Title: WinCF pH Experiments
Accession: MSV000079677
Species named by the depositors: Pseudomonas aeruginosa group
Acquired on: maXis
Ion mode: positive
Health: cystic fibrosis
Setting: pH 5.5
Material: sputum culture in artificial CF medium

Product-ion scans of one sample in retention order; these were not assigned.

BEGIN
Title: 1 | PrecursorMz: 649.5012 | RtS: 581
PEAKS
[151.1133, 21]
[154.0967, 19]
[259.2855, 14]
[268.2892, 16]
[282.3062, 16]
[307.1946, 18]
[313.2162, 14]
[335.3305, 17]
[372.2194, 16]
[446.2993, 15]
[466.3014, 14]
[587.4260, 22]
[589.4673, 19]
[589.4866, 14]
[647.4519, 53]
[647.4647, 66]
[647.5615, 22]
[649.5019, 100]
END

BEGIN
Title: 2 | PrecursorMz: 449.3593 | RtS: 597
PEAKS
[97.1004, 78]
[111.0775, 82]
[121.0975, 77]
[135.1231, 78]
[143.1076, 67]
[149.0170, 75]
[157.1345, 87]
[182.1906, 72]
[214.2486, 71]
[228.2733, 85]
[257.2224, 71]
[288.9131, 78]
[338.2494, 67]
[403.2766, 68]
[406.3361, 71]
[407.2662, 100]
[415.4424, 82]
[447.3547, 80]
END

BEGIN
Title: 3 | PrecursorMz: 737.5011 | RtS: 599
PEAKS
[120.9695, 13]
[129.0894, 15]
[132.0740, 10]
[155.1472, 11]
[184.0724, 100]
[185.0765, 17]
[217.1030, 11]
[260.1638, 16]
[286.3085, 10]
[295.1184, 10]
[477.3242, 11]
[480.5127, 61]
[481.5224, 13]
[522.5926, 30]
[523.5931, 13]
[599.5035, 11]
[623.3875, 10]
[735.5641, 11]
END

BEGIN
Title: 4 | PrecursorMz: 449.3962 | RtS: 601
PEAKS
[95.0817, 67]
[111.0774, 50]
[137.0964, 50]
[181.1590, 58]
[187.0371, 100]
[192.1041, 51]
[199.1068, 52]
[217.0843, 50]
[242.2866, 51]
[250.2595, 51]
[286.3004, 50]
[299.1619, 68]
[351.1729, 56]
[376.3885, 62]
[393.2955, 54]
[423.4411, 57]
[447.3625, 62]
[449.4009, 55]
END

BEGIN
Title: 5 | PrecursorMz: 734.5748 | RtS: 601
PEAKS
[178.1139, 6]
[183.1308, 4]
[184.0728, 100]
[184.1823, 4]
[184.9807, 4]
[185.0779, 11]
[187.0465, 4]
[250.2658, 6]
[254.2944, 4]
[258.1411, 6]
[345.2419, 4]
[438.5163, 4]
[480.5148, 12]
[481.5067, 5]
[522.6671, 4]
[523.6085, 6]
[591.5148, 5]
[734.5767, 4]
END

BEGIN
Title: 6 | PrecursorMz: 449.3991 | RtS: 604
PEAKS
[121.0981, 86]
[135.0791, 82]
[148.9781, 78]
[168.1758, 71]
[170.1951, 85]
[179.0916, 77]
[187.0388, 78]
[197.0312, 97]
[228.2721, 71]
[230.1500, 88]
[256.2975, 97]
[312.3062, 100]
[328.4002, 94]
[360.2944, 86]
[402.2114, 83]
[419.3486, 74]
[446.3084, 78]
[447.4261, 82]
END

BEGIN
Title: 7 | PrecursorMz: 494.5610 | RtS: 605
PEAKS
[169.0970, 66]
[173.1219, 79]
[191.0254, 78]
[240.2762, 77]
[241.2693, 69]
[254.2831, 98]
[268.7646, 95]
[269.2504, 73]
[272.1512, 65]
[282.3115, 66]
[288.1932, 72]
[317.1401, 72]
[329.2177, 67]
[378.4152, 71]
[405.3660, 69]
[463.3526, 72]
[478.5343, 100]
[492.5221, 89]
END

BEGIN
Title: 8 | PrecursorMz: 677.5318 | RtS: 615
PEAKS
[124.0831, 23]
[262.2510, 14]
[264.2658, 16]
[265.2663, 19]
[495.4590, 16]
[539.6032, 15]
[557.5956, 15]
[607.3959, 15]
[615.4476, 16]
[615.4975, 26]
[616.5664, 15]
[617.4982, 26]
[617.5156, 15]
[674.5679, 15]
[674.6649, 15]
[675.4966, 52]
[675.5859, 41]
[677.5281, 100]
END

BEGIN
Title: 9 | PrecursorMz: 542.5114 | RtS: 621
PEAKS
[141.1663, 8]
[206.1117, 7]
[256.2343, 7]
[282.3088, 10]
[283.2618, 91]
[283.3176, 14]
[284.2649, 27]
[287.3186, 9]
[288.3214, 7]
[300.2935, 17]
[308.3346, 8]
[521.5390, 7]
[521.6015, 11]
[538.5944, 11]
[539.5931, 100]
[540.5426, 7]
[540.5964, 34]
[542.5069, 8]
END

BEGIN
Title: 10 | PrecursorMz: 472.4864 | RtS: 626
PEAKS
[97.1002, 15]
[107.0769, 17]
[111.1191, 22]
[123.1165, 12]
[142.1624, 15]
[143.1619, 16]
[226.2668, 12]
[241.2076, 14]
[245.2718, 15]
[263.2791, 14]
[286.3066, 16]
[392.1131, 12]
[450.4660, 15]
[469.5193, 12]
[470.3813, 17]
[470.4270, 13]
[470.5394, 16]
[472.4881, 100]
END

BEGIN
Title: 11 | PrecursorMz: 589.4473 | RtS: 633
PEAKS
[124.0889, 15]
[306.2835, 19]
[308.2912, 53]
[310.3099, 27]
[325.3192, 16]
[335.2358, 15]
[469.4371, 14]
[529.4236, 75]
[529.4656, 27]
[529.5253, 16]
[530.4343, 20]
[530.4556, 18]
[531.4705, 27]
[532.4297, 16]
[532.4740, 26]
[587.4690, 22]
[587.5456, 100]
[589.4511, 69]
END

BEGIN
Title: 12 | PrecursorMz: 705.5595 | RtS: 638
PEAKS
[155.1048, 14]
[184.0352, 16]
[184.0729, 100]
[184.1078, 15]
[255.2167, 16]
[292.2994, 16]
[339.2870, 20]
[351.2502, 14]
[366.2565, 15]
[391.2866, 16]
[458.8363, 14]
[469.4393, 16]
[643.4791, 16]
[644.4909, 20]
[645.5741, 14]
[646.5455, 16]
[703.5106, 15]
[705.5630, 42]
END

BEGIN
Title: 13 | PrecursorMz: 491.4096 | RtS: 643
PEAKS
[121.0646, 34]
[149.1009, 38]
[152.1115, 33]
[152.1528, 39]
[211.0947, 31]
[223.9129, 36]
[236.1427, 32]
[242.2480, 34]
[254.2465, 100]
[255.2554, 61]
[265.0872, 40]
[271.2850, 32]
[277.2603, 36]
[296.3373, 48]
[383.2352, 32]
[396.3819, 35]
[443.3039, 36]
[491.4141, 99]
END

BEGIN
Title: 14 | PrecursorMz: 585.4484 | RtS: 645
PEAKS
[97.0986, 11]
[106.0853, 11]
[121.1061, 14]
[173.1396, 11]
[174.0694, 11]
[247.2298, 14]
[254.2930, 13]
[279.1033, 11]
[281.7362, 12]
[298.3062, 25]
[300.2924, 11]
[306.2776, 20]
[325.3064, 11]
[363.1806, 11]
[403.3853, 16]
[529.4145, 11]
[583.5958, 17]
[585.4518, 100]
END

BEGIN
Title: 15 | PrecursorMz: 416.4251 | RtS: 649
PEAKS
[119.0436, 7]
[121.0975, 6]
[153.1279, 5]
[177.1196, 6]
[216.0858, 6]
[253.1786, 6]
[294.2813, 6]
[298.2947, 6]
[299.0711, 6]
[313.2220, 7]
[315.1881, 6]
[325.0284, 7]
[355.1644, 6]
[394.6588, 7]
[397.3744, 6]
[400.3537, 7]
[410.3143, 6]
[416.4236, 100]
END

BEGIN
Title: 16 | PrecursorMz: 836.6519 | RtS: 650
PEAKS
[112.0570, 13]
[124.0903, 17]
[219.1317, 14]
[244.1695, 15]
[267.1555, 16]
[286.3189, 14]
[288.3264, 15]
[301.1405, 21]
[301.2156, 15]
[315.2083, 13]
[466.5359, 17]
[467.5283, 22]
[499.3883, 15]
[510.5568, 14]
[550.5879, 14]
[833.5922, 25]
[834.6376, 23]
[836.6573, 100]
END

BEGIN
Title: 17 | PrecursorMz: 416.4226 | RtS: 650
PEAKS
[119.0888, 10]
[133.0985, 15]
[177.1297, 8]
[191.1039, 8]
[203.1788, 9]
[208.1302, 14]
[233.1462, 10]
[279.7539, 12]
[293.0439, 12]
[318.1620, 9]
[347.2291, 8]
[361.0880, 9]
[371.2434, 17]
[372.2421, 13]
[390.2865, 10]
[398.9021, 9]
[414.3059, 10]
[416.4227, 100]
END

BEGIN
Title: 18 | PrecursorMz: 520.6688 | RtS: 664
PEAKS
[109.1336, 59]
[119.9216, 52]
[121.1351, 50]
[138.0524, 43]
[191.2379, 37]
[217.8073, 66]
[245.2910, 41]
[251.8575, 49]
[264.1154, 40]
[267.3074, 54]
[315.7308, 42]
[409.3467, 69]
[436.3243, 50]
[446.3814, 54]
[464.6754, 50]
[479.5796, 100]
[518.5216, 40]
[518.6710, 45]
END

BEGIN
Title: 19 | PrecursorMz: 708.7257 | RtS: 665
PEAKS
[326.3588, 9]
[439.3888, 11]
[495.4001, 21]
[495.4274, 11]
[535.4787, 10]
[551.5066, 38]
[552.5029, 28]
[553.5042, 11]
[607.5765, 100]
[608.5825, 44]
[608.7032, 11]
[610.6127, 10]
[639.7209, 10]
[663.6539, 57]
[663.8220, 12]
[664.6606, 49]
[665.6547, 13]
[705.7726, 11]
END

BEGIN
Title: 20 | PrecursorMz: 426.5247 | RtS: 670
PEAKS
[95.1004, 14]
[97.0841, 14]
[112.1278, 12]
[121.1144, 14]
[127.1270, 11]
[167.1226, 11]
[175.1447, 13]
[198.2484, 34]
[202.2412, 17]
[204.2607, 13]
[210.2417, 11]
[254.3184, 29]
[286.3459, 11]
[298.2611, 12]
[298.3503, 12]
[315.1724, 15]
[324.0176, 11]
[426.5245, 100]
END

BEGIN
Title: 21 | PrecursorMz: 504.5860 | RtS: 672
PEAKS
[85.0746, 17]
[154.1383, 15]
[166.1228, 16]
[171.0187, 14]
[238.2908, 14]
[284.3377, 28]
[288.1162, 18]
[305.2483, 14]
[319.2456, 16]
[362.3818, 15]
[380.1882, 16]
[416.4206, 14]
[422.4991, 14]
[456.4823, 14]
[484.0168, 16]
[493.1827, 17]
[501.5970, 16]
[504.5824, 100]
END

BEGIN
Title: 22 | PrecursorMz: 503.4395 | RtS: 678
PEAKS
[104.9928, 84]
[105.0743, 78]
[133.0896, 84]
[145.0991, 83]
[238.2551, 75]
[240.2713, 100]
[253.2101, 61]
[292.2420, 87]
[294.1855, 69]
[305.0925, 73]
[309.1333, 70]
[385.7259, 79]
[442.8605, 87]
[457.3490, 69]
[500.4817, 80]
[500.5316, 61]
[501.2345, 68]
[503.4400, 70]
END

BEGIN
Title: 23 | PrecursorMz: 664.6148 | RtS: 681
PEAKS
[109.1033, 13]
[110.0991, 10]
[113.1346, 11]
[135.1109, 11]
[165.1614, 10]
[177.1134, 19]
[183.0268, 12]
[186.0836, 13]
[252.2681, 23]
[264.2643, 100]
[265.2729, 36]
[282.2744, 22]
[282.3225, 16]
[297.2277, 10]
[311.3447, 11]
[413.1558, 10]
[646.6201, 12]
[661.5385, 13]
END

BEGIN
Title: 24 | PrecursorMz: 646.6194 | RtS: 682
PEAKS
[98.9870, 8]
[124.0839, 18]
[125.1309, 9]
[154.0907, 9]
[249.1173, 11]
[264.2678, 100]
[281.9457, 9]
[282.2818, 33]
[291.1583, 8]
[306.3011, 11]
[332.3354, 8]
[527.4778, 9]
[585.5100, 13]
[586.4847, 9]
[587.5187, 16]
[588.5391, 14]
[597.4783, 8]
[646.6251, 19]
END

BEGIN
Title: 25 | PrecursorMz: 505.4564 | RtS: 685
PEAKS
[122.0642, 54]
[153.1182, 54]
[241.2688, 49]
[256.2657, 75]
[258.2734, 48]
[264.2663, 48]
[266.2833, 48]
[268.2993, 69]
[269.2954, 47]
[271.2135, 56]
[284.2906, 100]
[301.1684, 46]
[377.1393, 56]
[408.9146, 49]
[412.2173, 54]
[431.3457, 46]
[476.4893, 57]
[491.2106, 61]
END

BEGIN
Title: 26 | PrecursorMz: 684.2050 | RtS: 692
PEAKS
[132.1061, 23]
[149.0427, 25]
[225.0394, 55]
[239.0936, 52]
[241.0909, 24]
[295.1034, 24]
[299.0640, 31]
[300.0613, 24]
[341.0292, 23]
[355.0698, 100]
[356.0726, 39]
[359.0294, 88]
[360.0288, 35]
[361.0276, 22]
[418.9957, 46]
[429.0884, 85]
[430.0926, 50]
[535.5283, 22]
END

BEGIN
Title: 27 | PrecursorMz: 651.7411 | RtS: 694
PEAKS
[179.1645, 6]
[228.2289, 6]
[252.2999, 14]
[253.3065, 6]
[264.3056, 100]
[265.3119, 21]
[266.3148, 7]
[282.3170, 28]
[283.3125, 6]
[284.3348, 7]
[292.3433, 10]
[293.3511, 7]
[297.3305, 6]
[370.3299, 7]
[388.4653, 6]
[520.6592, 6]
[632.7123, 10]
[649.6428, 12]
END

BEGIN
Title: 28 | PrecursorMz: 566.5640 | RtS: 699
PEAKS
[109.1002, 11]
[124.0868, 16]
[132.1015, 11]
[160.1361, 12]
[176.0875, 12]
[268.2926, 11]
[283.2654, 11]
[298.3014, 10]
[311.2956, 100]
[311.3458, 11]
[324.3206, 10]
[377.1986, 10]
[378.3306, 10]
[521.5914, 14]
[563.5234, 10]
[563.6025, 12]
[564.5154, 28]
[564.6063, 43]
END

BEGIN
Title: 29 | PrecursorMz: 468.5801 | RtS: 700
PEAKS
[196.2248, 20]
[201.1959, 22]
[212.2614, 25]
[214.2530, 33]
[226.2819, 62]
[230.2775, 22]
[240.3038, 100]
[244.3049, 25]
[254.3187, 85]
[255.3227, 33]
[258.3183, 52]
[272.3317, 27]
[274.3354, 22]
[275.3040, 22]
[298.3442, 22]
[302.0571, 21]
[396.0196, 27]
[465.8813, 22]
END

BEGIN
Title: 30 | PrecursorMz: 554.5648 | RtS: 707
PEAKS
[123.1208, 14]
[226.2554, 22]
[250.2872, 14]
[254.2862, 44]
[264.2692, 45]
[265.2676, 17]
[268.2979, 22]
[270.3095, 21]
[282.3174, 42]
[283.3167, 17]
[296.3264, 28]
[297.3406, 16]
[494.5665, 37]
[495.5616, 15]
[496.5747, 14]
[506.5580, 21]
[552.6091, 68]
[554.5676, 100]
END

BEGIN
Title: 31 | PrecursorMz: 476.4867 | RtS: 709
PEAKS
[109.0759, 15]
[121.0637, 14]
[149.0613, 16]
[200.1582, 11]
[237.1850, 10]
[259.0950, 11]
[283.1690, 10]
[291.1180, 14]
[294.2739, 14]
[303.6773, 13]
[427.4242, 14]
[435.2224, 10]
[435.3302, 11]
[442.1125, 13]
[473.3140, 14]
[473.5043, 15]
[474.4794, 12]
[476.4829, 100]
END

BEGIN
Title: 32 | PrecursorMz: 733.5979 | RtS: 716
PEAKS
[120.9619, 16]
[124.0796, 17]
[132.1013, 16]
[151.1393, 18]
[184.0708, 18]
[230.1909, 18]
[362.3025, 17]
[452.4831, 42]
[473.4953, 21]
[483.3385, 17]
[494.5633, 100]
[495.5736, 35]
[510.5539, 37]
[539.5908, 16]
[673.5710, 18]
[673.7236, 16]
[731.5496, 27]
[733.5926, 55]
END

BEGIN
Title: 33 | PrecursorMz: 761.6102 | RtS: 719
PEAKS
[184.0716, 100]
[185.0701, 21]
[213.1466, 14]
[216.9154, 12]
[228.1497, 12]
[307.2129, 12]
[309.1690, 11]
[311.1555, 11]
[311.2758, 12]
[313.1045, 13]
[338.6994, 11]
[444.3576, 11]
[494.5606, 79]
[495.5566, 37]
[496.5650, 17]
[510.5481, 25]
[758.7891, 12]
[759.5708, 16]
END

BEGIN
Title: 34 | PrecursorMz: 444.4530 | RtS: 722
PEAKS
[123.0426, 13]
[150.9433, 11]
[184.9761, 11]
[186.1377, 7]
[189.0453, 7]
[193.0096, 7]
[209.1086, 7]
[213.1667, 7]
[249.9520, 9]
[270.2633, 7]
[279.2613, 7]
[307.2231, 8]
[330.1713, 8]
[389.2573, 7]
[399.2227, 7]
[421.8593, 6]
[442.3970, 36]
[444.4564, 100]
END

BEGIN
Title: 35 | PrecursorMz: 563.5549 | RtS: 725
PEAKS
[97.0673, 7]
[236.2404, 9]
[240.2588, 6]
[252.2695, 17]
[264.2712, 100]
[265.2702, 17]
[280.2925, 6]
[281.2969, 10]
[282.2801, 67]
[283.2828, 7]
[284.2971, 7]
[299.3068, 28]
[307.2791, 6]
[308.2950, 45]
[309.3008, 12]
[325.3217, 13]
[326.3311, 9]
[508.5370, 6]
END

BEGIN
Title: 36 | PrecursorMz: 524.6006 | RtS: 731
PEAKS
[111.1223, 5]
[133.1125, 5]
[184.2140, 5]
[226.2608, 8]
[250.8153, 5]
[256.2744, 8]
[257.2809, 5]
[268.3121, 29]
[269.3170, 22]
[282.3260, 8]
[283.3344, 7]
[286.3265, 7]
[444.7760, 5]
[506.5904, 16]
[521.6041, 19]
[522.6218, 100]
[522.6926, 7]
[524.6011, 92]
END

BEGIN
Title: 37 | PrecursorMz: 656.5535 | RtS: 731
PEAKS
[129.0932, 13]
[135.1339, 13]
[149.0892, 12]
[186.1644, 12]
[195.2194, 12]
[253.1566, 15]
[278.2183, 11]
[303.0215, 13]
[327.1734, 14]
[354.3062, 14]
[370.3752, 12]
[413.2878, 20]
[495.5975, 13]
[570.5958, 13]
[588.5656, 100]
[589.5622, 23]
[599.5444, 17]
[654.7206, 17]
END

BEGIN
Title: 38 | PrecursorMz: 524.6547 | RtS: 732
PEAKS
[109.1186, 4]
[119.0290, 5]
[134.9764, 5]
[165.0416, 5]
[212.2656, 4]
[226.2817, 7]
[256.3009, 13]
[270.3148, 4]
[273.3340, 7]
[275.1611, 4]
[284.2973, 5]
[467.8179, 4]
[501.6846, 5]
[507.6530, 7]
[519.6711, 5]
[521.6520, 16]
[522.6719, 100]
[524.6539, 94]
END

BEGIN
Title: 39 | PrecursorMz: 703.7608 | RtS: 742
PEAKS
[124.1066, 12]
[125.1563, 15]
[132.1342, 15]
[138.9403, 12]
[184.1134, 100]
[225.2668, 14]
[240.1951, 12]
[265.3070, 13]
[291.3094, 20]
[339.3591, 13]
[364.3311, 20]
[494.6704, 18]
[497.6873, 14]
[510.6586, 13]
[586.3069, 12]
[643.6760, 12]
[701.7073, 46]
[701.7631, 27]
END

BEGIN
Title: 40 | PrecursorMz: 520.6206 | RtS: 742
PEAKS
[111.0999, 18]
[151.1534, 17]
[196.8023, 20]
[218.0995, 18]
[236.2494, 19]
[252.2844, 22]
[256.2839, 23]
[262.2315, 19]
[264.2914, 36]
[265.2855, 18]
[268.3179, 19]
[284.3000, 18]
[286.3254, 18]
[309.1883, 20]
[464.5530, 36]
[495.0038, 18]
[518.5661, 32]
[520.6135, 100]
END

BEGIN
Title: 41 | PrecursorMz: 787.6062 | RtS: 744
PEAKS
[74.0774, 14]
[124.0852, 15]
[125.0804, 19]
[125.1070, 14]
[146.9803, 14]
[184.0743, 100]
[264.2673, 13]
[389.2482, 12]
[405.2972, 16]
[494.5735, 13]
[507.2480, 12]
[509.9197, 16]
[510.5623, 56]
[511.5539, 29]
[557.4163, 15]
[590.5811, 12]
[693.7820, 13]
[728.5800, 16]
END

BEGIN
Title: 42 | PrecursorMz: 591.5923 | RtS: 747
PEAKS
[124.1061, 21]
[144.1429, 14]
[262.2870, 15]
[278.3164, 14]
[297.3455, 19]
[306.3144, 17]
[307.3604, 13]
[308.3476, 100]
[309.3466, 60]
[310.3571, 16]
[324.2080, 14]
[325.3745, 68]
[326.3770, 21]
[429.4822, 15]
[550.0786, 14]
[588.6072, 19]
[589.6286, 15]
[591.5885, 89]
END

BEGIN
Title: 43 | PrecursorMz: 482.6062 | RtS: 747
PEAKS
[107.0675, 71]
[111.1308, 94]
[149.1742, 65]
[153.1286, 94]
[165.1205, 97]
[213.1507, 68]
[217.1835, 89]
[230.2892, 78]
[246.1497, 63]
[261.2933, 71]
[267.0964, 68]
[273.1932, 82]
[295.3128, 74]
[319.3050, 65]
[389.2844, 100]
[439.2181, 71]
[466.5482, 74]
[480.6904, 78]
END

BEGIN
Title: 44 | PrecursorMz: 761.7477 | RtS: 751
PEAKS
[138.9266, 9]
[161.1628, 10]
[184.1060, 100]
[185.1031, 17]
[186.1377, 13]
[255.2501, 9]
[431.3152, 10]
[506.5857, 10]
[538.6745, 16]
[618.6404, 10]
[643.6232, 20]
[743.7449, 12]
[757.5961, 10]
[758.7546, 11]
[759.6987, 11]
[759.7339, 18]
[759.7836, 10]
[761.7569, 25]
END

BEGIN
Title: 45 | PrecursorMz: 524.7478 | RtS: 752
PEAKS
[130.1411, 6]
[141.1039, 7]
[209.1788, 5]
[255.1958, 5]
[270.3115, 6]
[281.2623, 6]
[295.2538, 6]
[301.2262, 5]
[419.6843, 5]
[464.6845, 7]
[478.7029, 7]
[492.7262, 6]
[506.7181, 6]
[519.1885, 5]
[521.7483, 9]
[521.8238, 6]
[522.7673, 47]
[524.7492, 100]
END

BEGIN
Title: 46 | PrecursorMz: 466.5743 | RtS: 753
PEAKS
[102.1074, 25]
[124.1068, 23]
[130.0880, 29]
[132.1251, 27]
[135.1401, 25]
[140.1354, 20]
[147.0936, 28]
[190.8312, 21]
[214.2492, 23]
[225.1448, 22]
[235.1842, 22]
[242.2890, 100]
[243.1649, 24]
[256.3061, 22]
[282.3206, 24]
[314.0238, 27]
[447.1573, 26]
[463.4375, 21]
END

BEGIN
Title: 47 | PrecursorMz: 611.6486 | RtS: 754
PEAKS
[105.0877, 12]
[114.1436, 15]
[125.1009, 15]
[211.1271, 15]
[245.1592, 15]
[287.1746, 14]
[299.0931, 15]
[306.3286, 16]
[307.2269, 13]
[333.2476, 13]
[333.3056, 15]
[356.3119, 17]
[359.2813, 14]
[513.6239, 14]
[532.6974, 14]
[551.5021, 14]
[608.7056, 13]
[611.6450, 100]
END

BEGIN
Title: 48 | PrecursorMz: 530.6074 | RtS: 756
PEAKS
[109.1164, 12]
[111.1253, 12]
[121.0942, 14]
[125.0460, 14]
[151.1749, 12]
[184.9379, 10]
[275.2837, 9]
[286.3563, 10]
[291.2717, 10]
[329.2094, 10]
[333.3595, 10]
[347.3240, 18]
[430.2603, 10]
[481.3605, 13]
[488.5356, 16]
[528.6278, 22]
[528.7385, 10]
[530.6093, 100]
END

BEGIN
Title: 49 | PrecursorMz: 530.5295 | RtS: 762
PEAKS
[107.0832, 7]
[133.0834, 6]
[151.1035, 6]
[166.0966, 6]
[173.0724, 5]
[217.8698, 6]
[291.2487, 7]
[345.2342, 6]
[413.2766, 6]
[439.6559, 7]
[457.3524, 6]
[458.2455, 6]
[488.4737, 7]
[510.2578, 6]
[523.1348, 6]
[527.8327, 6]
[528.5554, 23]
[530.5270, 100]
END

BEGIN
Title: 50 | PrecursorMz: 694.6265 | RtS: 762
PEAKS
[140.1434, 16]
[155.1076, 13]
[165.1731, 13]
[188.0699, 12]
[188.1245, 12]
[191.0695, 14]
[225.1604, 13]
[226.1624, 17]
[269.2669, 13]
[277.1521, 13]
[311.3054, 12]
[508.5455, 18]
[509.5497, 15]
[510.5701, 17]
[538.5898, 16]
[562.5214, 12]
[631.6084, 13]
[694.6297, 100]
END

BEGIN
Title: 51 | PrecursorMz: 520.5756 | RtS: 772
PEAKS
[123.0432, 26]
[123.1148, 33]
[135.1106, 26]
[173.0507, 27]
[184.2073, 26]
[254.2806, 37]
[264.2702, 34]
[268.2982, 52]
[270.3206, 25]
[286.3018, 28]
[287.3221, 27]
[333.1703, 27]
[425.1789, 27]
[474.4341, 32]
[482.5280, 43]
[506.5651, 45]
[518.5280, 29]
[520.5797, 100]
END

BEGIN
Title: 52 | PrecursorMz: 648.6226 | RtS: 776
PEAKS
[111.1178, 4]
[135.1123, 3]
[211.2053, 3]
[252.2696, 16]
[253.2663, 4]
[264.2655, 100]
[265.2688, 23]
[266.2707, 6]
[282.2757, 23]
[282.3192, 11]
[283.2754, 5]
[283.3261, 3]
[300.2828, 3]
[510.5504, 3]
[587.5303, 5]
[612.6058, 4]
[630.6192, 3]
[631.6219, 5]
END

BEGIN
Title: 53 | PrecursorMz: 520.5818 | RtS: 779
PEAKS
[113.1382, 34]
[123.9699, 25]
[124.0878, 33]
[139.1128, 28]
[139.1480, 29]
[148.9785, 27]
[185.9884, 26]
[251.1227, 28]
[268.3027, 71]
[332.2776, 28]
[350.0945, 26]
[380.4265, 29]
[397.2130, 35]
[482.5430, 28]
[483.0977, 31]
[504.5509, 34]
[506.5668, 40]
[520.5822, 100]
END

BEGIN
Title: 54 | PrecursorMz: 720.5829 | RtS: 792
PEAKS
[44.9645, 4]
[132.9568, 4]
[138.9031, 4]
[184.0725, 100]
[185.0779, 12]
[214.1033, 4]
[382.1740, 4]
[428.2958, 4]
[542.5019, 4]
[563.7030, 4]
[576.5031, 5]
[576.5438, 4]
[577.5246, 14]
[578.5172, 5]
[579.5138, 4]
[666.4787, 6]
[666.4894, 4]
[720.5859, 4]
END

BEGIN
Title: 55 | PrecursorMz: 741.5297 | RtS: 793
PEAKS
[120.9683, 12]
[162.9554, 18]
[163.0104, 15]
[164.0104, 14]
[184.0732, 100]
[221.2350, 14]
[264.2625, 13]
[270.2905, 15]
[542.5082, 13]
[558.5118, 13]
[570.6800, 16]
[575.6530, 13]
[601.5165, 17]
[666.4703, 20]
[666.5038, 19]
[682.4490, 24]
[683.4755, 16]
[683.6443, 13]
END

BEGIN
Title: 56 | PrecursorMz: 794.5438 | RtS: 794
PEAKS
[61.0571, 9]
[184.0737, 100]
[185.0750, 18]
[186.0751, 8]
[226.9510, 8]
[353.2709, 8]
[354.2974, 9]
[483.0625, 9]
[521.2613, 12]
[605.5530, 12]
[606.5541, 10]
[607.5467, 10]
[666.4781, 15]
[667.4946, 10]
[682.5170, 9]
[725.5592, 17]
[726.5397, 12]
[747.5048, 11]
END

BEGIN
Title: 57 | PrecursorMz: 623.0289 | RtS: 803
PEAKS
[96.9415, 34]
[184.0649, 30]
[217.0721, 33]
[239.0911, 32]
[315.0124, 34]
[333.9518, 33]
[436.8462, 30]
[477.9906, 42]
[513.7922, 36]
[520.0061, 30]
[540.0142, 100]
[558.0010, 32]
[559.0089, 29]
[567.8035, 33]
[582.1979, 30]
[601.8333, 42]
[620.3281, 34]
[623.0313, 81]
END
